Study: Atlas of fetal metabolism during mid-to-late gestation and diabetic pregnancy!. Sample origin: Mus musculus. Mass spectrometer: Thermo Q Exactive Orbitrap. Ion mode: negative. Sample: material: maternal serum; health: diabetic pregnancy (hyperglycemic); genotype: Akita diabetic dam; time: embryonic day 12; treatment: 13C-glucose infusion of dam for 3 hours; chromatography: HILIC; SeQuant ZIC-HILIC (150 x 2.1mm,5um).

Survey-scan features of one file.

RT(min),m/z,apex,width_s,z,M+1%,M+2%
21.02,393.955,1.4e4,192,-,-,-
21.08,370.851,6.5e4,78,1,16,16
21.08,392.833,4.4e4,74,-,-,-
21.08,476.815,2.2e4,95,-,-,-
21.08,272.889,1.6e4,60,-,-,-
21.14,120.971,2.3e5,351,-,-,-
21.14,184.932,3.7e4,104,-,-,-
21.14,94.969,2.2e4,170,-,-,-
21.14,331.858,1.2e4,60,-,-,-
21.20,430.817,2.8e4,60,-,-,-
21.20,306.002,1.8e4,103,-,-,-
21.20,452.797,1.6e4,78,-,-,-
21.20,394.831,1.2e4,81,-,-,-
21.26,408.836,1.7e4,71,-,-,-
21.26,172.927,1.4e4,53,-,-,-
21.32,536.780,2.5e4,70,-,-,-
21.32,78.957,2.0e4,288,-,-,-
21.37,182.956,6.3e4,49,-,-,-
21.43,182.938,9.2e4,32,-,-,-
21.43,182.897,9.0e4,92,-,-,-
21.43,183.026,8.0e4,39,-,-,-
21.43,514.799,1.8e4,131,-,-,-
21.49,184.893,3.1e4,92,-,-,-
21.49,179.054,3.0e4,348,-,-,-
21.49,386.845,1.4e4,101,-,-,-
21.55,243.979,4.6e4,361,-,-,-
21.55,182.979,2.9e4,60,-,-,-
21.55,377.858,1.2e4,114,-,-,-
21.55,274.917,1.1e4,87,-,-,-
21.61,255.917,3.8e4,115,-,-,-
21.61,234.956,1.2e4,91,-,-,-
21.67,356.874,1.3e4,101,-,-,-
21.67,102.026,1.3e4,203,-,-,-
21.72,182.955,7.1e4,138,-,-,-
21.72,185.028,2.6e4,28,-,-,-
21.72,300.916,1.9e4,115,-,-,-
21.78,184.986,3.5e4,114,-,-,-
21.78,124.039,3.1e4,403,-,-,-
21.78,103.997,1.9e4,311,-,-,-
21.78,121.039,1.4e4,298,-,-,-
21.78,156.947,1.3e4,80,-,-,-
21.84,116.927,6.9e4,176,-,-,-
21.84,256.915,2.2e4,108,-,-,-
21.84,352.894,2.0e4,87,-,-,-
21.90,251.946,5.4e4,108,-,-,-
21.90,171.076,4.2e4,17,-,-,-
21.90,370.892,2.4e4,91,-,-,-
21.90,232.936,2.3e4,108,-,-,-
21.90,492.833,1.9e4,91,-,-,-
21.90,312.902,1.5e4,84,-,-,-
21.90,436.866,1.4e4,131,-,-,-
21.90,294.922,1.3e4,101,-,-,-
21.90,652.757,1.3e4,73,-,-,-
21.90,454.874,1.1e4,63,-,-,-
21.90,426.854,1.1e4,104,-,-,-
21.96,172.969,4.2e5,122,-,-,-
21.96,336.866,7.2e4,141,-,-,-
21.96,276.900,3.8e4,111,-,-,-
21.96,252.943,3.5e4,101,-,-,-
21.96,416.830,1.9e4,98,-,-,-
21.96,447.994,1.9e4,104,-,-,-
21.96,526.846,1.8e4,83,-,-,-
21.96,366.850,1.2e4,66,-,-,-
21.96,264.907,1.2e4,93,-,-,-
22.02,354.877,1.3e5,114,-,-,-
22.02,182.895,8.1e4,21,-,-,-
22.02,176.934,5.8e4,122,-,-,-
22.02,329.923,5.2e4,138,-,-,-
22.02,234.944,4.7e4,108,-,-,-
22.02,194.963,2.7e4,101,-,-,-
22.02,256.901,2.2e4,301,-,-,-
22.02,320.889,2.2e4,101,-,-,-
22.02,460.841,1.8e4,104,-,-,-
22.02,566.838,1.7e4,76,-,-,-
22.02,342.871,1.6e4,139,-,-,-
22.02,95.016,1.1e4,105,-,-,-
22.08,154.958,9.9e4,122,-,-,-
22.08,276.925,3.4e4,101,-,-,-
22.08,158.942,3.2e4,121,-,-,-
22.08,198.948,2.8e4,105,-,-,-
22.08,414.881,1.4e4,98,-,-,-
22.08,198.916,1.4e4,101,-,-,-
22.08,136.960,1.4e4,125,-,-,-
22.08,448.869,1.3e4,98,-,-,-
22.08,195.950,1.2e4,105,-,-,-
22.14,314.885,2.0e5,127,-,-,-
22.14,194.951,2.0e5,108,-,-,-
22.14,294.910,6.6e4,101,-,-,-
22.14,292.915,3.7e4,94,-,-,-
22.14,224.914,2.8e4,104,-,-,-
22.14,288.069,2.1e4,108,-,-,-
22.14,96.958,2.1e4,94,-,-,-
22.14,260.922,2.0e4,98,-,-,-
22.14,372.913,1.8e4,121,-,-,-
22.14,525.971,1.7e4,127,-,-,-
22.14,488.861,1.2e4,77,-,-,-
22.19,254.918,3.0e5,115,-,-,-
22.19,182.937,9.7e4,31,-,-,-
22.19,315.884,3.3e4,117,-,-,-
22.19,173.969,2.4e4,108,-,-,-
22.19,316.890,2.3e4,211,-,-,-
22.19,355.876,2.2e4,107,-,-,-
22.19,354.902,2.1e4,138,-,-,-
22.25,328.924,3.4e5,134,-,-,-
22.25,376.859,7.3e4,111,-,-,-
22.25,154.971,6.7e4,105,-,-,-
22.25,232.948,4.3e4,98,-,-,-
22.25,630.776,1.4e4,96,-,-,-
22.25,438.859,1.4e4,124,-,-,-
22.25,337.866,1.2e4,121,-,-,-
22.31,250.947,4.7e5,118,-,-,-
22.31,182.898,7.9e4,24,-,-,-
22.31,254.930,3.7e4,94,-,-,-
22.31,330.920,3.6e4,138,-,-,-
22.31,178.974,3.4e4,129,-,-,-
22.31,176.940,2.9e4,101,-,-,-
22.31,118.950,2.6e4,118,-,-,-
22.31,316.881,1.9e4,110,-,-,-
22.36,332.895,9.3e4,121,1,16,-
22.36,492.858,2.0e4,87,-,-,-
22.36,245.976,1.7e4,207,-,-,-
22.36,430.871,1.5e4,113,-,-,-
22.36,174.966,1.5e4,122,-,-,-
22.36,272.929,1.4e4,104,-,-,-
22.36,378.857,1.2e4,91,-,-,-
22.42,109.039,2.8e4,115,-,-,-
22.42,83.023,1.8e4,62,-,-,-
22.42,166.060,1.2e4,82,-,-,-
22.42,352.882,1.1e4,80,-,-,-
22.48,114.950,4.7e4,150,-,-,-
22.48,112.934,2.2e4,97,-,-,-
22.48,136.050,1.8e4,122,-,-,-
22.48,125.034,1.6e4,182,-,-,-
22.48,547.953,1.2e4,134,-,-,-
22.48,326.850,1.1e4,23,-,-,-
22.54,182.930,6.3e4,61,-,-,-
22.59,106.039,2.9e4,79,-,-,-
22.65,228.931,2.5e5,93,-,-,-
22.65,206.948,1.3e5,111,-,-,-
22.65,162.959,8.4e4,97,-,-,-
22.65,334.894,4.6e4,76,-,-,-
22.65,182.996,3.7e4,54,-,-,-
22.65,272.921,3.1e4,37,-,-,-
22.65,312.913,3.1e4,86,-,-,-
22.65,316.043,1.9e4,127,-,-,-
22.65,171.959,1.8e4,110,-,-,-
22.65,400.866,1.5e4,34,-,-,-
22.65,355.999,1.5e4,50,-,-,-
22.65,96.987,1.1e4,118,-,-,-
22.65,417.974,1.1e4,30,-,-,-
22.70,188.938,3.6e5,107,1,2,-
22.70,294.902,8.4e4,83,-,-,-
22.70,414.843,7.4e4,127,1,26,15
22.70,312.010,7.3e4,78,-,-,-
22.70,134.971,7.0e4,116,-,-,-
22.70,235.120,6.6e4,47,-,-,-
22.70,290.028,6.5e4,134,-,-,-
22.70,272.018,4.2e4,123,-,-,-
22.70,292.191,4.1e4,47,-,-,-
22.70,377.981,3.4e4,44,-,-,-
22.70,520.807,2.9e4,110,-,-,-
22.70,498.824,2.8e4,106,-,-,-
22.70,300.902,1.5e4,43,-,-,-
22.70,393.955,1.4e4,47,-,-,-
22.76,156.953,3.0e4,50,-,-,-
22.76,234.931,2.0e4,57,-,-,-
22.81,311.167,1.4e5,40,1,19,-
22.81,325.183,1.2e5,40,1,22,-
22.81,154.946,8.8e4,57,-,-,-
22.81,339.198,3.3e4,44,-,-,-
22.81,436.824,2.8e4,134,-,-,-
22.81,305.214,1.2e4,27,-,-,-
22.81,196.927,1.1e4,110,-,-,-
22.81,257.238,1.1e4,62,-,-,-
22.87,392.862,8.4e4,131,1,23,15
22.87,173.956,7.5e4,53,1,12,-
22.87,297.152,5.4e4,40,1,17,-
22.87,194.939,5.2e4,78,-,-,-
22.87,94.969,3.0e4,27,-,-,-
22.87,91.030,1.6e4,411,-,-,-
22.93,182.979,3.5e4,50,-,-,-
22.93,277.183,1.4e4,30,-,-,-
22.98,182.987,1.0e5,74,-,-,-
22.98,232.923,8.8e4,61,-,-,-
22.98,588.851,1.1e4,37,-,-,-
22.98,458.837,1.1e4,94,-,-,-
23.04,94.991,4.9e5,30,-,-,-
23.04,406.901,1.9e5,120,1,20,14
23.04,174.953,5.1e4,57,-,-,-
23.04,184.951,2.9e4,138,-,-,-
23.04,310.901,1.7e4,57,-,-,-
23.04,291.199,1.6e4,33,-,-,-
23.04,233.923,1.3e4,54,-,-,-
23.04,172.927,1.2e4,93,-,-,-
23.09,191.018,1.8e5,62,-,-,-
23.09,182.898,1.1e5,23,-,-,-
23.09,194.904,4.3e4,68,-,-,-
23.09,484.877,2.2e4,40,-,-,-
23.09,388.890,1.7e4,64,-,-,-
23.09,496.835,1.6e4,47,-,-,-
23.15,94.982,1.8e4,165,-,-,-
23.15,174.946,1.7e4,123,-,-,-
23.15,510.874,1.5e4,51,-,-,-
23.15,308.056,1.5e4,141,-,-,-
23.15,432.897,1.2e4,78,-,-,-
23.20,184.932,4.3e4,50,-,-,-
23.20,94.969,3.3e4,34,-,-,-
23.20,118.007,1.4e4,64,-,-,-
23.20,355.096,1.2e4,82,-,-,-
23.20,219.139,1.2e4,433,-,-,-
23.26,182.954,9.7e4,88,-,-,-
23.26,264.159,2.7e4,53,-,-,-
23.26,490.872,2.1e4,43,-,-,-
23.26,276.196,1.9e4,27,-,-,-
23.26,247.180,1.7e4,40,-,-,-
23.26,207.011,1.3e4,54,-,-,-
23.26,492.869,1.3e4,43,-,-,-
23.26,235.133,1.2e4,57,-,-,-
23.31,221.153,2.4e4,50,-,-,-
23.31,147.028,1.4e4,212,-,-,-
23.31,253.143,1.3e4,47,-,-,-
23.31,195.101,1.1e4,50,-,-,-
23.37,182.990,1.5e5,45,-,-,-
23.37,235.180,6.0e4,50,-,-,-
23.37,189.130,5.6e4,20,-,-,-
23.37,184.988,4.9e4,45,-,-,-
23.37,192.021,4.2e4,62,-,-,-
23.37,235.952,3.7e4,69,-,-,-
23.37,184.952,3.2e4,113,-,-,-
23.37,248.972,2.5e4,24,-,-,-
23.37,208.933,2.2e4,55,-,-,-
23.37,193.025,1.8e4,65,-,-,-
23.37,233.190,1.7e4,37,-,-,-
23.37,160.075,1.6e4,51,-,-,-
23.37,133.064,1.5e4,47,-,-,-
23.37,226.180,1.3e4,115,-,-,-
23.37,380.861,1.3e4,93,-,-,-
23.43,632.170,1.5e4,81,-,-,-
23.43,167.117,1.4e4,61,-,-,-
23.43,272.882,1.1e4,17,-,-,-
23.43,167.081,1.1e4,24,-,-,-
23.48,411.088,5.5e4,76,1,21,-
23.48,184.934,4.0e4,32,-,-,-
23.48,120.044,2.2e4,58,-,-,-
23.48,338.894,1.3e4,180,-,-,-
23.48,396.863,1.1e4,57,-,-,-
23.55,95.003,3.1e4,49,-,-,-
23.55,184.953,2.9e4,32,-,-,-
23.55,335.901,2.3e4,204,-,-,-
23.55,436.855,1.4e4,129,-,-,-
23.55,376.889,1.2e4,129,-,-,-
23.60,182.938,1.2e5,35,-,-,-
23.60,337.897,2.4e4,189,-,-,-
23.60,166.031,1.6e4,32,-,-,-
23.60,414.874,1.4e4,109,-,-,-
23.60,315.040,1.3e4,63,-,-,-
23.66,291.082,7.1e4,25,-,-,-
23.72,182.895,1.1e5,28,-,-,-
23.72,184.891,3.5e4,28,-,-,-
23.72,94.969,3.4e4,88,-,-,-
23.72,184.925,1.2e4,123,-,-,-
23.78,94.991,1.1e5,32,-,-,-
23.78,440.870,2.3e4,187,-,-,-
23.84,182.982,2.5e4,18,-,-,-
23.90,114.935,4.4e4,145,-,-,-
23.90,182.945,3.9e4,50,-,-,-
23.90,116.933,2.2e4,170,-,-,-
23.90,94.955,2.2e4,39,-,-,-
23.90,184.942,1.2e4,114,-,-,-
23.96,135.943,1.6e5,149,1,4,39
23.96,182.988,1.1e5,14,-,-,-
23.96,182.979,3.6e4,60,-,-,-
23.96,344.997,1.5e4,110,-,-,-
24.02,182.942,2.6e4,64,-,-,-
24.02,171.497,2.5e4,64,-,-,-
24.02,169.085,1.4e4,64,-,-,-
24.02,166.060,1.2e4,75,-,-,-
24.08,344.004,3.4e4,99,-,-,-
24.14,183.028,1.3e5,110,-,-,-
24.14,343.993,1.2e5,99,-,-,-
24.14,185.026,4.1e4,25,-,-,-
24.20,184.951,3.0e4,57,-,-,-
24.20,94.976,1.5e4,25,-,-,-
24.20,184.926,1.2e4,35,-,-,-
24.20,163.111,1.2e4,238,-,-,-
24.26,150.000,1.1e4,189,-,-,-
24.31,182.926,2.2e4,57,-,-,-
24.31,166.078,1.6e4,14,-,-,-
24.31,183.001,1.4e4,35,-,-,-
24.38,182.935,1.4e5,68,-,-,-
24.38,182.898,1.2e5,43,-,-,-
24.38,94.954,2.4e4,28,-,-,-
24.38,187.132,1.1e4,32,-,-,-
24.43,184.931,4.7e4,71,-,-,-
24.43,165.995,1.6e4,99,-,-,-
24.43,299.258,1.1e4,124,-,-,-
24.49,480.862,1.5e4,250,-,-,-
24.49,439.874,1.2e4,174,-,-,-
24.55,182.988,1.3e5,32,-,-,-
24.55,169.085,1.4e4,36,-,-,-
24.55,257.238,1.2e4,183,-,-,-
24.61,184.986,4.6e4,28,-,-,-
24.61,381.904,1.1e4,173,-,-,-
24.67,182.955,9.6e4,206,-,-,-
24.67,184.951,3.2e4,82,-,-,-
24.79,182.898,1.1e5,28,-,-,-
24.79,167.052,1.8e4,136,-,-,-
24.79,424.911,1.2e4,114,-,-,-
24.91,182.974,4.1e4,322,-,-,-
24.91,166.078,1.6e4,18,-,-,-
24.91,184.925,1.4e4,89,-,-,-
24.97,182.995,3.8e4,21,-,-,-
24.97,184.989,3.8e4,35,-,-,-
24.97,166.060,1.4e4,71,-,-,-
24.97,213.014,1.3e4,257,-,-,-
25.03,79.955,2.3e4,205,-,-,-
25.03,171.019,1.1e4,35,-,-,-
25.08,182.936,1.4e5,39,-,-,-
25.08,94.969,2.7e4,35,-,-,-
25.14,182.980,3.5e4,21,-,-,-
25.14,167.052,1.6e4,78,-,-,-
25.14,106.039,1.2e4,71,-,-,-
25.26,184.986,4.4e4,25,-,-,-
25.26,94.991,3.7e4,25,-,-,-
25.26,182.942,1.3e4,25,-,-,-
25.32,291.082,3.8e4,18,-,-,-
25.38,169.085,1.5e4,32,-,-,-
25.38,94.976,1.2e4,74,-,-,-
25.44,94.954,2.1e4,112,-,-,-
25.50,184.967,5.9e4,25,-,-,-
25.50,94.969,2.2e4,74,-,-,-
25.55,182.930,6.0e4,78,-,-,-
25.55,166.045,1.8e4,103,-,-,-
25.67,94.991,3.6e4,18,-,-,-
25.67,79.955,2.0e4,25,-,-,-
25.67,95.004,1.3e4,70,-,-,-
25.67,169.085,1.3e4,25,-,-,-
25.73,94.982,1.1e4,60,-,-,-
25.73,172.096,1.1e4,222,-,-,-
25.85,182.988,1.3e5,35,-,-,-
25.91,182.955,8.9e4,205,-,-,-
25.91,166.076,2.7e4,67,-,-,-
25.91,182.942,2.2e4,21,-,-,-
25.97,106.039,2.1e4,10,-,-,-
25.97,182.925,1.7e4,91,-,-,-
26.02,79.955,2.6e4,28,-,-,-
26.02,184.947,1.5e4,31,-,-,-
26.08,94.991,3.8e4,53,-,-,-
26.08,166.046,1.7e4,102,-,-,-
26.08,169.085,1.2e4,38,-,-,-
26.14,183.029,1.2e5,35,-,-,-
26.14,184.930,2.3e4,21,-,-,-
26.20,166.029,2.4e4,63,-,-,-
26.26,182.979,3.1e4,45,-,-,-
26.32,167.052,2.0e4,24,-,-,-
26.32,94.969,1.8e4,35,-,-,-
26.38,79.955,2.9e4,63,-,-,-
26.38,194.081,1.1e4,63,-,-,-
26.43,182.930,6.0e4,84,-,-,-
26.43,184.894,3.2e4,17,-,-,-
26.49,166.065,1.6e4,296,-,-,-
26.61,185.028,3.5e4,67,-,-,-
26.61,182.941,1.8e4,28,-,-,-
26.67,166.046,1.9e4,67,-,-,-
26.67,166.111,1.7e4,24,-,-,-
26.67,169.085,1.2e4,70,-,-,-
26.73,182.896,1.1e5,28,-,-,-
26.96,183.030,9.8e4,55,-,-,-
27.01,95.004,1.3e4,41,-,-,-
27.13,165.997,2.1e4,35,-,-,-
27.19,182.945,3.6e4,31,-,-,-
27.19,184.942,1.1e4,38,-,-,-
27.25,182.956,9.4e4,31,-,-,-
27.25,182.979,3.3e4,24,-,-,-
27.42,167.052,2.1e4,66,-,-,-
27.48,94.991,2.2e4,28,-,-,-
27.53,182.937,1.5e5,45,-,-,-
27.53,184.892,4.5e4,24,-,-,-
